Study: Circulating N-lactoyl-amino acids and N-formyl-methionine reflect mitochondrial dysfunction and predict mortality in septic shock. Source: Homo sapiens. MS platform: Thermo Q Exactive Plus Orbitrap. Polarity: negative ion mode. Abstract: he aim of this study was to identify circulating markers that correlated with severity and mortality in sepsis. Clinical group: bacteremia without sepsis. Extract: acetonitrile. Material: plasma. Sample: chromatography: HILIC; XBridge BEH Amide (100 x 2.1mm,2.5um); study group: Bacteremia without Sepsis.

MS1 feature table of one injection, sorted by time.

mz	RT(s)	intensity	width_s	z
246.008	87	6.7e5	4	-
269.212	87	6.3e5	6	1
247.171	87	5.2e5	4	-
218.997	87	4.9e5	5	-
187.007	87	4.5e5	6	-
188.002	87	4.2e5	4	-
211.170	87	4.2e5	5	-
291.125	87	3.7e5	5	2
312.823	87	3.5e5	124	-
96.009	87	2.9e5	44	-
432.320	87	2.4e5	9	-
583.256	87	2.2e5	5	-
247.028	87	2.1e5	4	-
386.173	87	2.0e5	12	-
206.997	87	1.7e5	5	-
155.062	87	1.6e5	5	-
319.228	87	1.1e5	6	-
233.155	87	1.1e5	5	-
146.061	87	1.0e5	5	-
317.212	87	1.0e5	6	-
227.129	87	9.6e4	6	-
185.155	89	5.4e5	5	-
480.279	89	5.1e5	7	1
226.068	89	4.3e5	7	2
419.208	89	3.8e5	5	-
293.213	89	3.6e5	6	-
329.176	89	3.3e5	6	-
183.103	89	2.3e5	6	-
219.139	89	2.1e5	6	-
221.118	89	2.0e5	6	-
890.591	89	1.7e5	5	-
291.197	89	1.6e5	5	-
267.044	89	1.4e5	6	-
359.186	89	1.3e5	6	-
285.171	89	1.2e5	7	-
321.243	89	1.0e5	8	-
313.120	89	9.4e4	13	-
99.045	89	6.7e4	8	-
142.051	90	7.5e5	7	-
892.607	90	7.4e5	7	1
267.197	90	6.6e5	6	1
149.134	90	4.3e5	6	-
149.097	90	4.2e5	6	-
175.113	90	3.1e5	6	-
320.010	90	3.1e5	12	2
397.179	90	1.6e5	4	-
119.050	90	1.4e5	6	-
470.259	90	1.1e5	6	-
476.248	90	8.0e4	6	-
283.228	90	7.1e4	7	-
361.202	90	6.9e4	10	-
868.607	91	6.6e5	7	1
260.023	91	6.5e5	8	1
300.638	91	5.5e5	9	2
473.364	91	4.4e5	8	1
331.192	91	4.1e5	5	-
243.197	91	4.1e5	7	-
255.133	91	4.0e5	7	2
573.453	91	3.6e5	8	1
233.013	91	3.4e5	9	-
404.208	91	2.7e5	6	-
265.181	91	2.6e5	6	-
309.171	91	2.5e5	7	-
823.560	91	2.5e5	5	-
847.560	91	2.4e5	5	1
282.208	91	2.2e5	6	-
821.545	91	1.9e5	5	-
575.469	91	1.6e5	7	1
220.147	91	1.6e5	5	-
211.047	91	1.4e5	5	-
287.223	91	1.4e5	9	-
447.350	91	1.3e5	5	-
378.193	91	1.2e5	5	-
222.992	91	1.2e5	8	-
163.113	91	1.1e5	6	-
194.910	91	7.6e4	7	-
191.046	91	6.8e4	6	-
431.317	92	7.5e5	11	-
788.523	92	7.3e5	5	1
236.106	92	7.0e5	6	-
772.529	92	6.1e5	5	1
593.479	92	5.4e5	7	1
774.544	92	5.1e5	5	1
722.513	92	4.7e5	5	-
147.118	92	4.0e5	7	-
212.075	92	3.5e5	113	-
443.317	92	3.2e5	6	-
591.463	92	3.0e5	7	-
489.359	92	1.9e5	10	-
471.348	92	1.7e5	8	-
825.576	92	1.7e5	7	-
173.072	92	1.6e5	8	-
285.124	92	1.5e5	6	-
595.495	92	1.4e5	7	1
417.301	92	1.2e5	7	-
192.914	92	1.1e5	8	-
373.275	92	9.5e4	5	-
433.333	92	8.8e4	5	-
347.259	92	7.4e4	8	-
257.103	92	6.6e4	6	-
257.213	92	6.2e4	7	-
407.208	92	5.5e4	5	-
605.406	93	7.0e5	6	1
591.391	93	5.7e5	6	1
736.493	93	5.7e5	5	1
155.071	93	5.0e5	9	-
90.734	93	4.3e5	6	-
284.223	93	4.0e5	6	-
814.561	93	3.8e5	7	1
429.301	93	3.0e5	7	1
557.363	93	2.7e5	5	-
203.108	93	2.5e5	7	-
135.056	93	2.4e5	31	-
412.286	93	2.1e5	5	-
517.390	93	2.0e5	8	-
90.845	93	1.8e5	6	-
435.202	93	1.7e5	6	-
419.317	93	1.4e5	6	-
802.564	93	1.3e5	7	-
830.591	93	1.1e5	7	-
93.848	93	9.4e4	9	-
90.732	93	9.3e4	7	-
291.996	93	6.9e4	5	-
487.343	93	6.2e4	10	-
465.359	93	5.3e4	7	-
280.612	94	6.8e5	6	2
292.622	94	5.9e5	6	2
425.255	94	5.7e5	7	1
195.103	94	4.8e5	6	-
191.108	94	4.1e5	10	1
109.029	94	3.3e5	7	-
362.116	94	3.2e5	7	-
827.593	94	2.9e5	9	1
225.008	94	2.8e5	6	-
255.175	94	2.6e5	6	-
181.124	94	2.3e5	8	-
658.396	94	2.2e5	5	-
180.103	94	1.4e5	6	-
672.411	94	1.3e5	5	-
463.343	94	7.1e4	8	-
192.485	95	7.7e5	6	1
445.190	95	6.6e5	8	1
191.095	95	3.8e5	6	-
221.093	95	3.7e5	5	-
167.020	95	3.6e5	6	-
84.951	95	3.3e5	6	-
183.066	95	3.0e5	5	-
659.402	95	2.9e5	5	-
155.641	95	2.5e5	6	-
79.957	95	2.2e5	6	-
194.046	95	1.7e5	5	-
455.247	95	1.6e5	6	-
108.022	95	1.2e5	6	-
408.240	95	8.0e4	7	-
153.011	95	7.8e4	7	-
335.223	95	6.0e4	9	-
278.607	97	7.3e5	5	2
151.040	97	5.5e5	6	-
562.251	97	5.0e5	6	-
163.040	97	5.0e5	3	-
201.096	97	4.8e5	5	-
121.102	97	4.7e5	5	-
861.550	97	4.4e5	3	1
447.203	97	3.7e5	5	-
163.077	97	3.4e5	9	-
221.082	97	3.3e5	6	-
621.401	97	2.7e5	5	-
285.614	97	2.2e5	7	-
239.657	97	2.2e5	3	-
501.302	97	2.1e5	3	-
496.274	97	2.1e5	5	-
637.396	97	2.1e5	7	1
307.627	97	2.0e5	3	-
241.073	97	2.0e5	5	-
233.058	97	2.0e5	7	-
537.416	97	1.9e5	6	-
883.534	97	1.9e5	3	-
181.087	97	1.8e5	5	-
607.385	97	1.7e5	5	-
313.239	97	1.7e5	6	-
575.328	97	1.6e5	5	-
833.519	97	1.6e5	5	-
254.073	97	1.5e5	13	-
577.375	97	1.5e5	7	-
173.097	97	1.5e5	5	-
315.254	97	1.4e5	5	-
311.223	97	1.3e5	5	-
857.519	97	1.3e5	3	-
137.097	97	1.3e5	3	-
287.620	97	1.2e5	5	-
177.092	97	1.2e5	5	-
234.065	97	1.1e5	5	-
189.096	97	1.1e5	5	-
509.385	97	1.1e5	5	-
535.401	97	9.9e4	6	-
461.328	97	8.7e4	9	-
193.987	97	8.0e4	7	-
229.181	97	7.3e4	9	-
401.200	97	6.8e4	9	-
285.207	97	6.7e4	6	-
